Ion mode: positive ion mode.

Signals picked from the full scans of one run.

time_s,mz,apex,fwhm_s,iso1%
234,186.959,3.5e1,7,-
235,209.150,4.0e1,2,-
235,128.957,3.4e1,5,-
235,1274.104,4.8e1,3,-
236,667.060,2.3e1,5,-
237,158.004,4.1e1,15,-
237,153.138,6.1e0,3,-
237,787.136,1.7e1,2,-
237,145.937,1.1e1,5,-
238,757.165,2.4e1,3,-
238,100.509,6.1e0,6,-
239,147.050,6.1e0,5,-
240,114.974,1.6e1,10,-
240,169.982,1.2e1,5,-
240,583.128,8.1e0,4,-
240,337.047,5.2e1,6,-
240,110.022,1.4e1,12,-
240,111.984,1.1e1,6,-
241,130.970,5.5e1,10,-
241,209.149,2.4e1,3,-
241,115.966,7.1e0,4,-
242,100.515,1.0e1,7,-
242,117.937,8.5e0,6,-
242,102.020,1.7e1,9,-
243,143.042,1.2e1,5,-
243,130.009,1.3e1,4,-
244,619.032,1.5e1,4,-
246,112.959,7.6e0,3,-
247,151.037,2.7e1,5,-
247,610.220,2.1e1,5,-
247,111.026,2.1e1,5,-
249,130.013,2.0e1,16,-
249,115.969,9.1e0,3,-
249,100.511,7.5e0,5,-
250,618.020,5.7e1,4,-
250,1183.131,2.6e1,4,-
250,330.537,2.3e1,3,-
250,568.969,1.1e1,5,-
251,310.027,2.0e1,3,-
251,111.994,7.9e0,4,-
